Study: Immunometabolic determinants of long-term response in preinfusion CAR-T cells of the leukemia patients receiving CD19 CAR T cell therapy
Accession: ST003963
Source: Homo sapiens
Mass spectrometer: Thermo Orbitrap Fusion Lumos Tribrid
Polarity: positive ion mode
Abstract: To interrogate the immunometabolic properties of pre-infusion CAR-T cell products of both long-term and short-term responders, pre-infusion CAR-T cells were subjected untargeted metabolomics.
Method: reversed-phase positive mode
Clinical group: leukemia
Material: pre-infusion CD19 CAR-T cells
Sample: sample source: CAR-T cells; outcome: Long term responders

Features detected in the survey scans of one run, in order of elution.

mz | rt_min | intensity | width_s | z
115.9640 | 12.33 | 2.1e5 | 24 | -
172.9563 | 12.33 | 1.6e5 | 26 | -
125.9862 | 12.35 | 8.4e5 | 13 | -
130.0079 | 12.35 | 4.6e5 | 4 | -
124.0869 | 12.36 | 5.6e5 | 7 | -
113.1072 | 12.45 | 3.3e5 | 4 | -
130.0079 | 12.46 | 5.2e5 | 7 | -
130.9664 | 12.46 | 3.5e5 | 11 | -
137.9874 | 12.47 | 5.3e5 | 45 | 1
124.0869 | 12.49 | 4.1e5 | 2 | -
113.1072 | 12.49 | 3.4e5 | 2 | -
125.9862 | 12.52 | 7.5e5 | 4 | -
130.9663 | 12.52 | 3.9e5 | 2 | -
111.9844 | 12.52 | 1.9e5 | 43 | -
115.0865 | 12.55 | 3.4e5 | 13 | -
122.0964 | 12.57 | 2.4e5 | 23 | -
126.1025 | 12.59 | 2.0e5 | 7 | -
113.0709 | 12.61 | 3.9e5 | 5 | -
129.1022 | 12.62 | 3.4e5 | 4 | -
127.0866 | 12.64 | 7.2e5 | 16 | -
131.0814 | 12.64 | 3.1e5 | 8 | -
111.0916 | 12.66 | 2.0e5 | 12 | -
140.0818 | 12.67 | 8.2e5 | 8 | -
154.9903 | 12.67 | 8.2e5 | 39 | -
113.0709 | 12.67 | 4.8e5 | 2 | 1
113.1073 | 12.68 | 5.2e5 | 19 | -
197.1033 | 12.68 | 5.0e5 | 8 | -
115.0865 | 12.68 | 4.8e5 | 9 | 1
129.1022 | 12.68 | 4.2e5 | 136 | -
179.0928 | 12.68 | 3.4e5 | 9 | -
145.0972 | 12.68 | 2.8e5 | 151 | -
116.0526 | 12.68 | 2.8e5 | 111 | -
201.1234 | 12.68 | 2.6e5 | 149 | -
127.0866 | 12.69 | 7.9e5 | 11 | 1
173.1284 | 12.69 | 6.1e5 | 144 | -
143.0396 | 12.71 | 6.7e5 | 57 | -
171.9929 | 12.71 | 5.0e5 | 28 | -
199.9880 | 12.71 | 3.9e5 | 46 | -
162.9981 | 12.71 | 2.3e5 | 40 | -
190.9931 | 12.71 | 1.6e5 | 40 | -
169.9773 | 12.72 | 7.8e5 | 48 | 1
176.9720 | 12.72 | 4.6e5 | 75 | -
115.0865 | 12.78 | 4.1e5 | 6 | -
193.9891 | 12.79 | 2.1e5 | 50 | -
128.9507 | 12.80 | 8.9e5 | 59 | -
125.9862 | 12.81 | 8.1e5 | 56 | -
303.8840 | 12.85 | 1.7e5 | 32 | -
115.0865 | 12.86 | 4.1e5 | 2 | -
113.1072 | 12.88 | 5.2e5 | 5 | 1
127.0866 | 12.89 | 4.6e5 | 10 | -
130.9664 | 12.90 | 7.1e5 | 18 | -
113.1073 | 12.96 | 5.3e5 | 7 | -
115.0865 | 12.96 | 4.8e5 | 6 | -
124.0393 | 13.00 | 3.9e5 | 33 | -
159.9647 | 13.00 | 1.6e5 | 65 | -
114.0549 | 13.01 | 2.9e5 | 30 | -
158.0029 | 13.02 | 1.5e6 | 68 | -
115.0865 | 13.03 | 4.5e5 | 5 | -
126.0549 | 13.03 | 3.6e5 | 30 | -
148.9771 | 13.03 | 2.3e5 | 72 | -
139.9821 | 13.04 | 7.3e5 | 26 | -
130.9664 | 13.04 | 7.2e5 | 8 | -
130.0079 | 13.06 | 7.2e5 | 24 | -
127.0866 | 13.07 | 4.4e5 | 9 | -
113.1072 | 13.09 | 5.0e5 | 5 | -
172.9770 | 13.09 | 4.7e5 | 113 | -
463.1473 | 13.10 | 1.8e5 | 49 | -
131.9742 | 13.10 | 1.6e5 | 94 | -
130.0079 | 13.12 | 7.1e5 | 2 | -
139.0501 | 13.12 | 2.7e5 | 46 | -
129.0658 | 13.15 | 3.5e5 | 17 | -
137.1324 | 13.16 | 4.2e5 | 27 | -
462.1467 | 13.16 | 4.2e5 | 76 | -
130.0862 | 13.17 | 1.5e5 | 147 | -
148.0186 | 13.18 | 2.6e5 | 100 | -
130.9664 | 13.19 | 7.3e5 | 10 | -
113.1073 | 13.19 | 5.6e5 | 8 | -
115.0865 | 13.19 | 4.8e5 | 13 | -
114.0549 | 13.19 | 3.7e5 | 11 | -
172.0184 | 13.19 | 1.5e5 | 96 | -
114.0548 | 13.24 | 3.6e5 | 3 | -
241.1983 | 13.25 | 1.5e6 | 149 | -
127.0390 | 13.25 | 3.3e5 | 22 | 1
127.0866 | 13.27 | 4.6e5 | 19 | -
120.0236 | 13.29 | 5.2e5 | 63 | -
207.9853 | 13.30 | 1.5e5 | 81 | -
114.0549 | 13.31 | 3.7e5 | 4 | -
178.2837 | 13.33 | 1.9e5 | 10 | -
137.1324 | 13.34 | 4.9e5 | 9 | -
124.0393 | 13.34 | 4.8e5 | 18 | -
130.0498 | 13.34 | 4.1e5 | 31 | -
102.0130 | 13.34 | 2.6e5 | 133 | -
130.0079 | 13.35 | 8.0e5 | 14 | -
128.9507 | 13.35 | 7.8e5 | 16 | -
114.9714 | 13.35 | 3.8e5 | 132 | -
130.9664 | 13.36 | 6.3e5 | 60 | -
156.9660 | 13.36 | 3.6e5 | 81 | -
115.0865 | 13.38 | 4.7e5 | 9 | -
182.9853 | 13.39 | 7.9e5 | 114 | -
186.9564 | 13.40 | 9.3e5 | 133 | -
137.1324 | 13.40 | 5.1e5 | 3 | -
129.0658 | 13.41 | 4.8e5 | 19 | -
130.0079 | 13.42 | 7.9e5 | 7 | -
126.0549 | 13.42 | 4.3e5 | 23 | -
130.0498 | 13.43 | 4.5e5 | 8 | -
131.0523 | 13.48 | 2.4e5 | 42 | -
137.0708 | 13.48 | 1.6e5 | 9 | -
141.0658 | 13.49 | 6.8e5 | 47 | 1
114.0549 | 13.49 | 4.5e5 | 19 | -
159.0764 | 13.49 | 1.9e5 | 124 | -
130.0079 | 13.50 | 7.2e5 | 2 | -
137.1324 | 13.50 | 5.9e5 | 8 | -
124.0393 | 13.54 | 5.7e5 | 12 | -
113.0345 | 13.54 | 4.9e5 | 41 | -
130.0498 | 13.54 | 4.9e5 | 2 | -
139.0501 | 13.54 | 2.8e5 | 16 | -
129.0658 | 13.55 | 4.3e5 | 9 | -
127.0390 | 13.55 | 4.2e5 | 19 | -
178.2830 | 13.55 | 2.0e5 | 4 | -
130.0498 | 13.56 | 4.8e5 | 3 | -
130.0079 | 13.57 | 8.0e5 | 8 | -
137.0708 | 13.58 | 1.7e5 | 8 | -
128.9507 | 13.60 | 6.8e5 | 3 | -
159.9691 | 13.60 | 5.2e5 | 111 | -
236.9388 | 13.61 | 2.8e5 | 98 | -
150.0142 | 13.61 | 2.2e5 | 104 | -
125.9862 | 13.62 | 5.3e5 | 4 | -
115.0865 | 13.62 | 4.9e5 | 11 | -
113.1073 | 13.63 | 6.0e5 | 11 | -
124.0393 | 13.63 | 5.3e5 | 7 | -
137.1324 | 13.64 | 6.0e5 | 8 | -
113.0345 | 13.64 | 5.2e5 | 4 | -
129.0658 | 13.65 | 4.3e5 | 5 | -
127.0753 | 13.65 | 2.0e5 | 43 | -
139.9821 | 13.67 | 1.2e6 | 49 | -
114.0549 | 13.68 | 4.3e5 | 4 | -
327.0083 | 13.69 | 5.7e5 | 145 | -
125.9862 | 13.69 | 4.8e5 | 2 | -
242.2016 | 13.69 | 2.2e5 | 137 | -
155.1067 | 13.69 | 2.1e5 | 109 | -
128.9507 | 13.71 | 7.4e5 | 8 | -
137.1324 | 13.71 | 6.6e5 | 3 | -
130.0498 | 13.71 | 5.0e5 | 8 | -
127.0389 | 13.71 | 4.7e5 | 9 | -
244.2456 | 13.72 | 1.7e5 | 65 | -
120.0236 | 13.74 | 4.7e5 | 26 | -
140.0704 | 13.75 | 1.6e5 | 11 | -
129.0658 | 13.76 | 4.7e5 | 17 | -
121.0841 | 13.76 | 1.6e5 | 152 | -
130.0079 | 13.77 | 7.1e5 | 16 | -
130.0498 | 13.77 | 5.1e5 | 5 | -
113.1072 | 13.78 | 6.2e5 | 5 | -
114.0549 | 13.78 | 4.4e5 | 5 | -
124.0393 | 13.79 | 5.7e5 | 8 | 1
131.0523 | 13.79 | 2.9e5 | 25 | -
128.9507 | 13.80 | 6.0e5 | 2 | -
270.2423 | 13.80 | 3.5e5 | 108 | -
178.2829 | 13.80 | 2.3e5 | 5 | -
137.1324 | 13.81 | 7.4e5 | 6 | -
128.9507 | 13.83 | 5.9e5 | 6 | -
200.9722 | 13.84 | 4.2e5 | 133 | -
115.0865 | 13.85 | 4.6e5 | 4 | -
130.0498 | 13.86 | 5.5e5 | 8 | -
125.9862 | 13.88 | 4.5e5 | 5 | -
139.0501 | 13.88 | 3.7e5 | 42 | -
135.9453 | 13.88 | 3.6e5 | 22 | -
155.0703 | 13.88 | 2.2e5 | 68 | -
122.0193 | 13.91 | 2.6e5 | 108 | -
137.1324 | 13.92 | 7.3e5 | 8 | -
113.1072 | 13.94 | 5.8e5 | 2 | -
167.0895 | 13.95 | 2.3e5 | 158 | -
139.9632 | 13.95 | 2.2e5 | 75 | -
183.1745 | 13.95 | 1.9e5 | 100 | -
178.2858 | 13.96 | 2.3e5 | 3 | -
132.0655 | 13.97 | 4.0e5 | 114 | -
128.9507 | 13.98 | 5.9e5 | 8 | -
113.0709 | 13.98 | 3.5e5 | 84 | -
157.1223 | 13.98 | 1.6e5 | 58 | -
137.1324 | 13.99 | 7.4e5 | 9 | -
125.0597 | 13.99 | 2.1e5 | 105 | -
136.0215 | 14.00 | 1.6e5 | 79 | -
124.0393 | 14.03 | 5.8e5 | 4 | -
113.1072 | 14.03 | 5.6e5 | 3 | -
115.0865 | 14.03 | 4.6e5 | 8 | -
131.0523 | 14.03 | 2.6e5 | 17 | -
130.0079 | 14.04 | 7.4e5 | 6 | -
135.9453 | 14.04 | 4.5e5 | 9 | -
132.0035 | 14.05 | 2.6e5 | 109 | -
137.0708 | 14.05 | 1.8e5 | 12 | -
171.0763 | 14.06 | 4.1e5 | 139 | -
187.1078 | 14.06 | 3.1e5 | 150 | -
144.0656 | 14.06 | 2.8e5 | 127 | -
113.9636 | 14.07 | 1.2e6 | 4 | -
113.1072 | 14.07 | 6.4e5 | 4 | -
113.0345 | 14.07 | 5.9e5 | 16 | -
125.0363 | 14.07 | 5.2e5 | 72 | -
125.9862 | 14.08 | 4.8e5 | 59 | -
127.0866 | 14.08 | 4.5e5 | 78 | -
167.0554 | 14.08 | 4.2e5 | 98 | -
127.0753 | 14.08 | 2.2e5 | 32 | -
141.0546 | 14.08 | 1.8e5 | 104 | -
130.0498 | 14.09 | 5.3e5 | 9 | -
126.0549 | 14.09 | 5.1e5 | 41 | -
129.0658 | 14.09 | 4.9e5 | 25 | -
137.0650 | 14.09 | 3.5e5 | 151 | -
173.0920 | 14.09 | 3.4e5 | 140 | -
126.1365 | 14.10 | 1.9e5 | 142 | -
113.9636 | 14.11 | 1.3e6 | 3 | -
111.0804 | 14.11 | 1.9e5 | 90 | -
125.0363 | 14.12 | 5.0e5 | 3 | -
137.0593 | 14.12 | 2.3e5 | 120 | -
167.9770 | 14.12 | 1.6e5 | 132 | -
130.0079 | 14.13 | 6.7e5 | 5 | -
169.0971 | 14.14 | 1.8e5 | 139 | -
155.0815 | 14.15 | 5.1e5 | 139 | -
178.2833 | 14.15 | 2.2e5 | 4 | -
113.1072 | 14.16 | 6.1e5 | 6 | -
159.0652 | 14.16 | 1.7e5 | 88 | -
169.0607 | 14.16 | 1.6e5 | 118 | -
255.2319 | 14.16 | 1.5e5 | 55 | -
115.0753 | 14.17 | 1.8e5 | 73 | -
124.0393 | 14.17 | 6.1e5 | 8 | -
157.0608 | 14.17 | 2.1e5 | 104 | -
130.0079 | 14.18 | 6.8e5 | 28 | -
197.1536 | 14.19 | 2.2e5 | 137 | -
113.0345 | 14.20 | 6.5e5 | 3 | -
125.0363 | 14.20 | 5.9e5 | 12 | -
135.9453 | 14.21 | 5.2e5 | 15 | -
130.0498 | 14.22 | 5.9e5 | 8 | -
115.0501 | 14.22 | 3.5e5 | 85 | -
171.1379 | 14.22 | 2.4e5 | 99 | -
140.0342 | 14.22 | 1.8e5 | 75 | -
124.0586 | 14.22 | 1.7e5 | 45 | -
113.1072 | 14.23 | 5.8e5 | 3 | -
113.0596 | 14.23 | 3.0e5 | 91 | -
153.0659 | 14.23 | 2.3e5 | 124 | -
158.0812 | 14.23 | 1.7e5 | 123 | -
185.1537 | 14.24 | 1.8e5 | 105 | -
109.1011 | 14.25 | 3.7e5 | 99 | -
143.1067 | 14.25 | 1.7e5 | 99 | -
127.0502 | 14.26 | 2.7e5 | 102 | -
141.0658 | 14.29 | 8.0e5 | 79 | -
389.1118 | 14.29 | 5.6e5 | 115 | -
132.1212 | 14.29 | 2.0e5 | 143 | -
137.0708 | 14.29 | 1.9e5 | 15 | -
110.0086 | 14.30 | 2.0e5 | 92 | -
113.0344 | 14.31 | 6.0e5 | 2 | -
195.1227 | 14.31 | 1.5e5 | 136 | -
199.1693 | 14.32 | 6.9e5 | 129 | -
124.0393 | 14.32 | 6.6e5 | 10 | -
111.0552 | 14.32 | 4.2e5 | 138 | -
169.0347 | 14.32 | 1.6e5 | 63 | -
126.0549 | 14.33 | 5.5e5 | 17 | -
131.0523 | 14.33 | 3.2e5 | 17 | -
116.0705 | 14.33 | 2.4e5 | 148 | -
129.0546 | 14.33 | 1.8e5 | 74 | -
130.0498 | 14.34 | 5.9e5 | 6 | -
283.0480 | 14.34 | 2.6e5 | 17 | -
137.1324 | 14.35 | 8.7e5 | 16 | -
227.2191 | 14.35 | 8.7e5 | 67 | -
472.4437 | 14.35 | 6.5e5 | 68 | -
226.0426 | 14.35 | 1.7e5 | 35 | -
127.0390 | 14.38 | 6.2e5 | 46 | -
169.0859 | 14.38 | 2.3e5 | 126 | -
390.1123 | 14.38 | 2.1e5 | 30 | -
110.0600 | 14.38 | 2.1e5 | 123 | -
157.0859 | 14.38 | 1.6e5 | 88 | -
122.0600 | 14.38 | 1.5e5 | 99 | -
143.0815 | 14.39 | 1.3e6 | 129 | -
145.0680 | 14.39 | 4.1e5 | 115 | -
135.1168 | 14.39 | 2.4e5 | 102 | -
165.0910 | 14.39 | 1.9e5 | 54 | -
181.1588 | 14.39 | 1.9e5 | 125 | -
151.1118 | 14.39 | 1.5e5 | 110 | -
113.9636 | 14.40 | 1.2e6 | 13 | -
125.0363 | 14.40 | 5.2e5 | 5 | 1
170.0811 | 14.40 | 4.3e5 | 132 | -
139.0501 | 14.40 | 4.1e5 | 17 | -
178.2850 | 14.40 | 2.6e5 | 4 | -
138.0549 | 14.40 | 2.5e5 | 125 | -
152.0707 | 14.40 | 2.3e5 | 123 | -
113.1072 | 14.41 | 6.6e5 | 11 | -
130.0498 | 14.41 | 5.6e5 | 4 | -
135.9453 | 14.41 | 5.4e5 | 7 | -
145.0496 | 14.42 | 4.0e5 | 85 | -
145.1336 | 14.42 | 2.7e5 | 137 | -
137.1324 | 14.43 | 8.0e5 | 5 | -
106.9919 | 14.43 | 1.7e5 | 55 | -
164.0566 | 14.43 | 1.6e5 | 136 | -
128.0706 | 14.44 | 2.3e5 | 124 | -
113.0345 | 14.46 | 6.4e5 | 11 | -
130.0498 | 14.46 | 5.9e5 | 8 | -
125.0363 | 14.46 | 5.8e5 | 3 | -
114.0549 | 14.46 | 4.8e5 | 13 | -
126.0549 | 14.47 | 5.1e5 | 4 | -
120.0236 | 14.47 | 4.1e5 | 20 | -
128.0192 | 14.47 | 3.1e5 | 70 | -
135.9453 | 14.48 | 5.4e5 | 12 | -
375.0776 | 14.49 | 2.4e5 | 75 | -
471.4411 | 14.50 | 1.5e6 | 72 | -
225.0430 | 14.50 | 1.1e6 | 74 | -
137.1324 | 14.50 | 8.1e5 | 6 | -
227.0223 | 14.50 | 5.7e5 | 70 | -
282.0510 | 14.50 | 2.8e5 | 64 | -
269.9776 | 14.50 | 1.6e5 | 44 | -
126.0549 | 14.52 | 5.6e5 | 5 | -
152.0473 | 14.52 | 1.5e5 | 32 | -
113.1072 | 14.52 | 5.8e5 | 5 | -
116.9661 | 14.53 | 3.8e5 | 75 | -
123.1168 | 14.53 | 2.5e5 | 82 | -
163.1481 | 14.53 | 1.7e5 | 117 | -
107.0855 | 14.55 | 2.4e5 | 104 | -
143.0339 | 14.56 | 2.2e5 | 84 | -
151.0242 | 14.56 | 1.6e5 | 37 | -
519.1388 | 14.57 | 7.7e5 | 102 | -
268.9784 | 14.57 | 6.3e5 | 77 | -
229.0016 | 14.57 | 3.7e5 | 63 | -
153.0911 | 14.57 | 2.5e5 | 137 | -
286.9890 | 14.57 | 2.0e5 | 53 | -
124.0393 | 14.58 | 6.0e5 | 9 | -
129.0658 | 14.58 | 5.2e5 | 15 | -
125.0363 | 14.58 | 5.1e5 | 7 | -
139.0753 | 14.58 | 3.0e5 | 115 | -
169.1223 | 14.58 | 1.8e5 | 109 | -
137.1324 | 14.59 | 8.2e5 | 3 | -
130.0498 | 14.59 | 5.6e5 | 2 | -
126.0549 | 14.59 | 4.8e5 | 2 | -
125.0961 | 14.59 | 2.0e5 | 106 | -
113.9636 | 14.60 | 1.1e6 | 6 | -
113.1072 | 14.61 | 6.1e5 | 7 | -
374.0810 | 14.61 | 3.2e5 | 73 | -
127.0753 | 14.61 | 2.2e5 | 38 | -
113.0345 | 14.62 | 6.5e5 | 8 | -
127.0389 | 14.62 | 5.8e5 | 17 | -
281.0510 | 14.63 | 1.4e6 | 75 | -
225.0607 | 14.63 | 7.8e5 | 68 | -
301.0588 | 14.63 | 3.9e5 | 57 | -
137.1324 | 14.64 | 8.2e5 | 4 | 1
124.0393 | 14.64 | 5.9e5 | 7 | -
139.0501 | 14.64 | 3.6e5 | 5 | -
118.9426 | 14.64 | 3.1e5 | 51 | -
246.2329 | 14.64 | 2.8e5 | 56 | -
114.0733 | 14.64 | 1.6e5 | 55 | -
447.1179 | 14.65 | 4.4e5 | 105 | -
224.0634 | 14.66 | 9.8e5 | 62 | -
116.1069 | 14.66 | 1.7e5 | 91 | -
300.0620 | 14.67 | 6.3e5 | 67 | -
371.0736 | 14.67 | 3.5e5 | 77 | -
142.0499 | 14.67 | 2.2e5 | 99 | -
125.0363 | 14.68 | 5.8e5 | 7 | -
120.0236 | 14.68 | 4.2e5 | 20 | -
131.0523 | 14.68 | 2.7e5 | 22 | -
224.0682 | 14.68 | 1.9e5 | 6 | -
121.1012 | 14.69 | 1.8e5 | 108 | -
135.9453 | 14.70 | 5.6e5 | 17 | -
163.9402 | 14.70 | 4.2e5 | 65 | -
178.2837 | 14.70 | 2.5e5 | 4 | -
111.0440 | 14.70 | 2.0e5 | 84 | -
113.0233 | 14.70 | 1.9e5 | 76 | -
113.0345 | 14.71 | 6.8e5 | 5 | -
130.0079 | 14.71 | 6.3e5 | 15 | -
114.0549 | 14.71 | 4.9e5 | 7 | -
126.0549 | 14.71 | 4.6e5 | 7 | -
430.0893 | 14.71 | 2.0e5 | 86 | -
165.0658 | 14.71 | 1.7e5 | 112 | -
141.0910 | 14.73 | 2.1e5 | 116 | -
139.9821 | 14.74 | 1.1e6 | 57 | -
125.0363 | 14.74 | 5.7e5 | 11 | -
139.0501 | 14.74 | 3.5e5 | 12 | -
120.0556 | 14.74 | 1.9e5 | 124 | -
149.0234 | 14.74 | 1.7e5 | 134 | -
113.0345 | 14.78 | 6.1e5 | 4 | -
329.0053 | 14.78 | 6.0e5 | 145 | -
128.0192 | 14.78 | 3.2e5 | 17 | -
359.0642 | 14.78 | 2.2e5 | 49 | -
127.0390 | 14.79 | 6.5e5 | 7 | -
124.0393 | 14.79 | 6.0e5 | 2 | -
129.0910 | 14.79 | 1.7e5 | 84 | -
520.1394 | 14.80 | 3.8e5 | 99 | -
129.1274 | 14.80 | 2.1e5 | 86 | -
593.1576 | 14.80 | 2.1e5 | 86 | -
183.0765 | 14.80 | 1.6e5 | 120 | -
151.0754 | 14.80 | 1.6e5 | 111 | -
373.0807 | 14.81 | 1.1e6 | 78 | -
113.9636 | 14.81 | 1.1e6 | 14 | -
138.9859 | 14.81 | 1.5e5 | 113 | -
160.1161 | 14.82 | 1.5e5 | 141 | -
331.0023 | 14.83 | 2.3e5 | 138 | -
113.0345 | 14.84 | 6.2e5 | 5 | -
124.0393 | 14.84 | 5.9e5 | 4 | 1
113.1072 | 14.84 | 5.8e5 | 5 | -
178.2859 | 14.84 | 2.2e5 | 6 | -
137.1324 | 14.85 | 8.3e5 | 8 | -
107.9504 | 14.85 | 1.9e5 | 71 | -
130.0498 | 14.86 | 5.9e5 | 5 | -
126.0549 | 14.86 | 5.3e5 | 4 | -
185.0922 | 14.86 | 3.7e5 | 144 | -
125.0709 | 14.86 | 3.1e5 | 132 | -
167.1066 | 14.86 | 2.0e5 | 137 | -
167.0815 | 14.86 | 1.6e5 | 108 | -
448.1182 | 14.86 | 1.6e5 | 5 | -
431.0862 | 14.86 | 1.5e5 | 11 | -
183.1017 | 14.86 | 1.5e5 | 8 | -
235.1694 | 14.87 | 3.2e5 | 103 | -
112.0392 | 14.87 | 2.0e5 | 106 | -
156.0655 | 14.87 | 1.7e5 | 96 | -
114.0549 | 14.88 | 4.6e5 | 8 | -
149.0449 | 14.89 | 6.1e5 | 103 | -
371.1290 | 14.89 | 4.0e5 | 72 | -
371.1235 | 14.89 | 3.3e5 | 50 | -
359.0285 | 14.89 | 3.3e5 | 82 | -
202.0888 | 14.91 | 1.7e5 | 6 | -
